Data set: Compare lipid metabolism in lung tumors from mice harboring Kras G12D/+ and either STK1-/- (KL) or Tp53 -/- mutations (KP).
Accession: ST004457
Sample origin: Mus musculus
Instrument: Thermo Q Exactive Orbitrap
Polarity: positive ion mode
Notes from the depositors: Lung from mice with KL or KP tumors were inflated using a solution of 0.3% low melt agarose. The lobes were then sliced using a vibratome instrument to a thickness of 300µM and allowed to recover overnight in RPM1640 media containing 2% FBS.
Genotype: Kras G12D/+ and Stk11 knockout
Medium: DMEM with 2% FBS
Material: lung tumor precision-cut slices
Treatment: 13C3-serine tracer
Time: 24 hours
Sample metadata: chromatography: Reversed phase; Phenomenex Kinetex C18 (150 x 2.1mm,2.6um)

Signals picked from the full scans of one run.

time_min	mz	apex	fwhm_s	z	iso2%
15.31	675.611	6.1e5	14	-	-
15.31	734.702	4.8e5	8	-	-
15.32	921.693	3.1e6	12	1	-
15.32	848.682	1.2e6	24	1	-
15.32	903.741	1.1e6	19	-	-
15.32	937.668	1.0e6	11	1	-
15.33	647.558	2.2e6	7	1	11
15.34	647.458	1.4e6	6	1	-
15.34	625.576	5.0e5	9	-	-
15.36	952.775	2.6e6	15	1	28
15.37	810.754	6.0e5	24	-	-
15.38	847.678	2.1e6	25	-	-
15.38	786.414	1.1e6	6	1	-
15.38	871.678	8.5e5	13	-	-
15.38	894.693	7.5e5	10	-	-
15.39	1010.911	6.2e5	27	1	-
15.39	863.652	5.7e5	23	1	-
15.39	972.765	4.8e5	7	-	-
15.39	605.548	1.7e6	7	-	-
15.39	661.537	6.2e5	6	-	-
15.39	922.725	5.8e5	12	1	-
15.40	583.566	5.1e6	6	1	9
15.40	947.709	3.2e6	10	1	26
15.41	600.592	5.0e6	7	1	9
15.41	699.677	2.1e6	15	1	19
15.41	963.683	8.9e5	10	-	-
15.41	570.524	5.1e5	8	-	-
15.42	606.552	6.9e5	7	-	-
15.44	664.660	8.7e5	7	1	-
15.44	964.687	6.3e5	9	-	-
15.45	790.694	1.9e6	10	1	-
15.45	778.743	1.4e6	48	-	-
15.45	540.503	6.7e5	11	1	-
15.45	668.618	6.4e5	13	-	-
15.45	705.694	4.9e5	9	-	-
15.46	784.732	1.4e6	11	-	-
15.46	806.668	6.6e5	7	1	-
15.46	858.718	5.3e5	12	1	-
15.47	659.597	1.4e6	7	-	-
15.49	676.624	3.1e6	7	1	11
15.49	704.691	9.2e5	9	-	-
15.49	681.578	5.3e5	7	-	-
15.50	532.508	5.1e5	6	-	-
15.51	674.642	3.0e6	7	-	-
15.51	636.655	2.5e6	7	1	11
15.51	1328.302	5.8e5	5	1	84
15.52	676.648	5.3e6	6	1	9
15.52	878.759	2.3e6	19	1	23
15.52	1307.324	7.6e5	4	1	47
15.52	726.696	7.5e5	6	-	-
15.52	521.456	5.0e5	21	-	-
15.52	960.867	4.8e5	27	-	-
15.53	675.645	2.8e6	6	-	-
15.53	756.613	2.7e6	7	1	18
15.53	946.725	2.1e6	16	-	-
15.53	828.744	1.6e6	17	1	22
15.53	839.653	9.0e5	27	1	-
15.53	1306.320	5.7e5	5	-	-
15.53	887.789	8.8e5	24	-	-
15.53	1056.895	8.0e5	27	-	-
15.53	912.836	6.1e5	25	-	-
15.53	935.764	5.0e5	17	-	-
15.54	982.881	2.5e6	71	-	-
15.54	712.587	7.7e5	6	1	-
15.54	633.582	4.8e5	9	-	-
15.55	696.686	1.9e6	8	1	-
15.55	847.754	7.4e5	10	-	-
15.55	846.751	6.6e5	9	-	-
15.55	1444.009	5.5e5	9	1	-
15.55	628.587	5.4e5	7	-	-
15.56	914.671	1.1e6	14	-	-
15.56	947.730	1.1e6	14	1	-
15.56	746.702	7.7e5	8	1	-
15.56	845.747	7.4e5	12	-	-
15.56	1425.979	6.0e5	9	1	-
15.58	934.761	8.4e5	11	-	-
15.58	694.670	6.0e5	6	1	-
15.59	955.851	3.6e6	41	-	-
15.59	896.751	2.2e6	14	1	-
15.59	913.668	1.8e6	23	-	-
15.59	1443.006	6.4e5	9	-	-
15.59	609.581	5.7e5	6	-	-
15.60	823.678	4.0e6	25	-	-
15.60	821.732	2.5e6	24	-	-
15.60	780.707	2.4e6	26	-	-
15.60	678.675	2.3e6	6	-	-
15.60	779.747	8.7e5	31	-	-
15.60	680.682	2.5e6	7	1	-
15.60	679.679	2.1e6	6	-	-
15.60	558.524	1.4e6	6	1	-
15.60	825.684	7.6e5	25	-	-
15.60	954.821	5.5e5	18	-	-
15.60	591.571	5.4e5	7	1	-
15.61	676.661	6.6e5	6	-	-
15.61	697.589	5.9e5	13	1	-
15.61	978.760	5.6e5	23	-	-
15.63	682.597	5.3e6	7	1	13
15.63	889.796	7.9e5	23	-	-
15.64	953.818	1.6e6	23	-	-
15.64	910.788	1.2e6	40	1	-
15.64	980.767	1.2e6	19	-	-
15.64	934.823	1.0e6	34	-	-
15.64	913.797	1.0e6	44	-	-
15.64	931.815	7.7e5	16	-	-
15.64	626.608	6.8e5	9	1	-
15.64	941.848	4.7e5	20	-	-
15.64	1057.898	4.7e5	29	-	-
15.65	957.858	3.6e6	44	1	-
15.65	1054.296	2.5e6	6	1	90
15.65	904.774	1.0e6	16	-	-
15.65	977.758	8.7e5	17	-	-
15.65	915.796	4.7e5	20	-	-
15.66	646.649	3.1e6	6	-	-
15.66	983.877	2.1e6	130	-	-
15.66	929.746	9.4e5	22	-	-
15.66	953.756	5.5e5	20	-	-
15.67	781.710	1.3e6	24	-	-
15.67	664.660	4.5e6	6	1	16
15.67	952.814	4.1e6	19	-	-
15.67	890.831	9.6e5	14	-	-
15.67	897.712	8.9e5	19	-	-
15.67	891.833	8.9e5	17	-	-
15.67	728.634	8.3e5	7	1	-
15.67	906.795	7.7e5	15	-	-
15.68	854.724	3.3e6	13	1	-
15.68	922.727	3.3e6	10	1	30
15.68	742.649	2.8e6	16	1	19
15.68	647.653	1.8e6	5	1	-
15.68	893.699	1.8e6	14	-	-
15.68	928.743	1.8e6	25	-	-
15.68	959.863	1.1e6	39	-	-
15.68	929.809	1.1e6	20	-	-
15.68	895.847	5.0e5	18	-	-
15.69	999.811	2.6e6	18	-	-
15.69	748.696	2.4e6	31	-	-
15.69	921.762	1.7e6	12	-	-
15.69	978.848	1.6e6	41	-	-
15.69	886.786	1.4e6	26	-	-
15.69	914.794	9.3e5	18	-	-
15.69	932.756	9.3e5	24	1	-
15.69	939.841	8.7e5	13	1	-
15.69	943.715	7.9e5	20	-	-
15.69	503.482	7.6e5	12	1	-
15.69	570.524	7.5e5	6	1	-
15.69	836.733	5.2e5	10	-	-
15.70	917.802	9.7e5	16	-	-
15.70	518.368	8.1e5	8	-	-
15.70	981.770	7.2e5	21	-	-
15.71	520.508	1.1e6	14	1	-
15.71	933.822	7.9e5	23	-	-
15.71	938.838	6.9e5	14	-	-
15.71	895.705	6.2e5	10	-	-
15.71	580.529	5.1e5	20	-	-
15.72	880.795	2.4e6	19	-	-
15.72	882.742	1.9e6	17	1	-
15.72	892.835	5.9e5	7	1	67
15.72	955.806	4.8e5	23	-	-
15.73	905.791	1.1e6	17	-	-
15.73	688.587	5.8e5	6	-	-
15.73	899.860	5.8e5	16	1	-
15.73	928.806	3.2e6	25	-	-
15.73	881.800	2.7e6	16	-	-
15.75	732.613	3.1e6	6	1	12
15.75	888.822	1.9e6	18	-	-
15.75	937.836	1.3e6	22	-	-
15.75	935.827	1.2e6	27	-	-
15.75	902.779	9.9e5	17	1	-
15.75	889.763	9.0e5	20	-	-
15.75	570.545	6.5e5	6	-	-
15.76	878.728	4.7e6	20	1	-
15.76	882.803	2.4e6	18	-	-
15.76	1000.815	1.7e6	14	-	-
15.76	768.649	5.6e5	7	-	-
15.76	897.853	5.4e5	16	1	-
15.76	822.735	5.3e5	14	-	-
15.77	930.751	4.1e6	27	1	-
15.77	927.741	3.0e6	26	-	-
15.77	896.709	2.3e6	18	-	-
15.77	824.681	2.2e6	25	-	-
15.77	694.634	1.4e6	8	1	-
15.78	954.847	4.7e6	44	-	-
15.78	996.801	4.2e6	16	1	-
15.78	883.806	3.1e6	18	-	-
15.78	889.826	2.3e6	17	-	-
15.78	551.503	1.6e6	23	1	-
15.78	894.702	1.2e6	19	-	-
15.78	1022.728	1.1e6	10	-	-
15.78	627.534	9.8e5	31	1	-
15.78	810.600	9.8e5	6	1	-
15.78	1005.867	8.5e5	41	-	-
15.78	786.600	7.4e5	4	-	-
15.78	648.629	7.1e5	3	-	-
15.78	523.472	6.3e5	7	-	-
15.78	901.866	4.7e5	15	-	-
15.79	887.819	3.1e6	20	-	-
15.79	848.735	9.4e5	7	-	-
15.79	930.812	6.0e5	22	-	-
15.79	799.681	5.5e5	5	-	-
15.79	890.766	5.1e5	25	1	-
15.79	860.746	4.8e5	5	-	-
15.80	749.699	1.3e6	36	-	-
15.80	834.717	5.7e5	6	1	-
15.80	812.734	5.5e5	9	-	-
15.80	898.725	2.2e6	11	1	20
15.80	1021.725	1.5e6	13	-	-
15.80	944.717	5.4e5	16	-	-
15.80	967.817	4.8e5	18	1	-
15.82	1473.976	6.0e5	10	-	-
15.82	932.819	5.8e5	18	-	-
15.83	845.732	1.2e6	7	-	-
15.83	600.507	5.7e5	12	-	-
15.84	979.851	1.1e6	40	-	-
15.85	1469.022	1.1e6	9	1	53
15.85	1452.999	8.4e5	8	1	-
15.86	708.613	3.8e6	8	1	13
15.86	599.503	9.7e5	20	-	-
15.87	848.682	1.2e6	14	1	-
15.87	1474.980	4.7e5	11	-	-
15.87	601.519	6.1e5	11	1	-
15.88	863.652	6.5e5	11	1	-
15.88	936.765	5.8e5	16	1	-
15.89	1451.996	9.8e5	9	-	-
15.90	847.678	2.2e6	14	-	-
15.90	810.718	6.0e5	9	1	-
15.90	748.717	5.6e5	7	1	-
15.91	963.683	1.0e6	19	-	-
15.91	960.802	5.8e5	11	1	-
15.92	824.655	9.9e5	7	1	21
15.92	714.603	9.4e5	7	1	-
15.94	744.649	6.6e5	7	-	-
15.94	841.730	5.6e5	8	-	-
15.95	758.628	1.2e6	7	1	-
15.95	860.732	5.0e5	8	-	-
15.95	772.717	5.0e5	9	-	-
15.95	1031.882	5.0e5	21	-	-
15.96	900.712	5.5e5	11	-	-
15.97	986.910	8.9e5	44	1	-
15.98	931.842	5.2e6	28	1	-
15.98	947.708	3.1e6	23	-	-
15.98	945.762	2.7e6	23	-	-
15.98	857.768	1.2e6	15	1	20
15.98	991.927	4.8e5	19	-	-
15.99	949.715	8.0e5	19	-	-
15.99	859.714	5.9e5	15	-	-
16.01	933.788	1.2e6	21	-	-
16.01	721.653	6.8e5	9	-	-
16.01	886.750	5.4e5	17	-	-
16.02	913.769	6.5e5	13	-	-
16.02	964.686	5.3e5	24	-	-
16.03	896.757	3.1e6	19	-	-
16.03	933.848	1.2e6	29	-	-
16.03	934.791	7.4e5	18	-	-
16.03	967.757	7.4e5	13	-	-
16.03	984.777	4.7e5	8	-	-
16.04	948.712	1.9e6	22	-	-
16.05	720.650	1.5e6	11	-	-
16.05	874.856	1.2e6	19	-	-
16.05	869.699	1.2e6	7	-	-
16.05	872.849	9.5e5	16	-	-
16.05	911.763	5.9e5	14	-	-
16.06	890.793	8.2e5	9	-	-
16.06	508.508	6.9e5	6	-	-
16.08	867.833	2.9e6	19	-	-
16.08	858.742	1.6e6	20	1	-
16.08	897.757	1.3e6	16	-	-
16.08	554.513	1.0e6	17	1	-
16.08	878.870	8.5e5	15	-	-
16.08	873.713	7.9e5	20	-	-
16.08	864.764	7.1e5	18	1	-
16.08	899.752	6.1e5	13	-	-
16.08	740.712	1.1e6	8	1	-
16.08	910.760	7.6e5	8	-	-
16.08	880.877	6.1e5	12	-	-
16.09	857.799	4.0e6	18	-	-
16.09	875.859	1.9e6	17	-	-
16.09	578.513	1.9e6	17	1	-
16.09	989.920	8.0e5	38	-	-
16.10	860.809	5.0e6	19	-	-
16.10	855.793	3.3e6	18	1	-
16.10	873.853	1.8e6	16	-	-
16.10	877.866	1.7e6	16	-	-
16.10	912.765	8.7e5	15	-	-
16.10	881.880	6.0e5	16	-	-
16.10	735.632	5.7e5	8	-	-
16.10	756.670	4.7e5	30	-	-
16.11	666.675	1.9e6	8	-	-
16.11	667.679	1.4e6	6	-	-
16.11	734.629	7.3e5	14	-	-
16.12	879.873	1.1e6	17	-	-
16.12	668.682	1.1e6	7	1	-
16.12	834.718	6.8e5	8	-	-
16.13	857.738	4.9e6	19	-	-
16.13	858.803	3.0e6	19	-	-
16.13	699.595	2.2e6	7	1	11
16.13	872.710	2.1e6	21	-	-
16.13	889.668	1.9e6	16	1	25
16.13	871.847	1.6e6	16	-	-
16.13	898.749	1.1e6	13	-	-
16.13	876.863	1.1e6	17	-	-
16.13	728.634	9.2e5	6	1	-
16.13	870.703	8.3e5	18	1	-
16.13	696.686	5.8e5	8	-	-
16.13	711.705	5.3e5	13	-	-
16.13	866.769	5.0e5	18	-	-
16.13	778.727	5.0e5	7	-	-
16.14	744.592	2.6e6	7	1	-
16.14	727.565	2.2e6	7	1	-
16.14	575.503	1.8e6	21	1	-
16.14	893.800	8.1e5	21	1	-
16.14	1682.515	4.8e5	12	1	-
16.14	760.717	8.3e5	8	1	-
16.15	1030.879	6.0e5	28	-	-
16.15	872.751	5.9e5	11	-	-
16.16	830.723	2.9e6	15	-	-
16.16	710.702	8.4e5	9	-	-
16.17	546.524	1.7e6	8	1	-
16.17	752.718	1.0e6	28	-	-
16.17	995.329	6.1e5	7	1	46
16.17	910.760	5.8e5	8	-	-
16.18	813.765	7.9e5	14	1	-
16.18	994.330	5.9e5	6	-	-
16.20	831.726	1.8e6	14	-	-
16.20	529.498	4.7e5	9	1	-
16.21	954.755	1.3e6	14	-	-
16.21	936.799	5.2e5	31	-	-
16.21	563.539	2.2e6	31	-	-
16.21	810.755	1.1e6	16	1	-
16.22	934.733	1.1e6	11	1	-
16.22	836.734	9.2e5	13	1	-
16.23	755.667	7.7e5	30	-	-
16.23	832.729	4.7e5	10	-	-
16.24	955.758	9.5e5	13	-	-
16.24	839.815	8.5e5	27	-	-
16.25	1042.786	1.5e6	10	-	-
16.25	564.543	1.0e6	28	-	-
16.26	933.730	1.4e6	14	-	-
16.26	819.778	1.0e6	26	1	-
16.26	888.765	9.7e5	10	-	-
16.26	671.503	6.3e5	16	-	-
16.27	841.764	8.4e5	34	-	-
16.28	1043.788	1.3e6	10	1	-
16.28	663.674	6.9e5	6	-	-
16.28	700.657	6.4e5	6	-	-
16.28	660.665	4.9e6	7	1	-
16.29	505.497	4.8e5	9	-	-
16.30	1013.698	1.9e6	14	1	-
16.30	1022.780	7.5e5	12	1	-
16.30	948.765	6.9e5	15	1	-
16.31	662.671	1.7e6	6	-	-
16.31	1034.791	7.8e5	11	1	-
16.32	924.712	4.0e6	36	1	-
16.32	939.683	1.8e6	18	1	-
16.32	838.813	1.7e6	32	-	-
16.32	570.524	1.6e6	7	-	-
16.32	622.649	6.9e5	7	1	-
16.33	553.498	7.8e5	6	1	-
16.34	960.775	7.0e5	14	1	-
16.34	842.764	5.8e5	21	-	-
16.35	534.524	7.4e5	16	-	-
16.35	571.527	6.4e5	7	-	-
16.37	537.524	1.4e6	26	-	-
16.38	517.497	7.6e5	16	1	-
16.38	914.801	5.7e5	22	-	-
16.39	906.812	7.7e5	16	-	-
16.39	1051.914	4.8e5	11	-	-
16.40	712.602	1.8e6	15	1	-
16.40	886.748	5.1e5	3	-	-
16.40	828.716	4.8e5	13	-	-
16.41	573.543	7.8e5	12	-	-
16.41	882.746	7.4e5	17	-	-
16.41	984.777	5.5e5	12	1	53
16.42	914.837	1.4e6	23	-	-
16.42	874.749	1.3e6	15	1	28
16.42	963.684	1.2e6	13	-	-
16.42	547.472	9.1e5	14	1	-
16.42	1002.830	1.2e6	29	-	-
16.42	746.665	6.0e5	8	1	-
16.43	947.709	4.4e6	13	1	-
16.43	915.841	1.6e6	20	1	-
16.43	599.503	7.3e5	13	-	-
16.43	972.740	6.0e5	7	-	-
16.43	934.880	5.5e5	25	-	-
16.43	749.720	5.1e5	6	-	-
16.43	577.495	4.8e5	7	-	-
16.44	865.668	1.7e6	15	1	21
16.44	589.516	1.4e6	8	1	-
16.44	886.761	7.0e5	8	-	-
16.45	874.725	3.0e6	13	1	19
16.45	998.817	2.0e6	38	-	-
16.45	907.816	9.2e5	14	1	-
16.45	964.685	8.3e5	10	1	-
16.45	748.717	5.7e5	6	-	-
16.45	538.527	5.6e5	22	-	-
16.46	909.822	1.6e6	17	-	-
16.46	1001.826	1.5e6	44	-	-
16.46	917.850	8.2e5	15	-	-
16.46	827.712	6.9e5	11	-	-
16.47	904.806	5.0e6	21	1	-
16.47	956.766	2.0e6	18	1	-
16.47	572.540	1.7e6	12	-	-
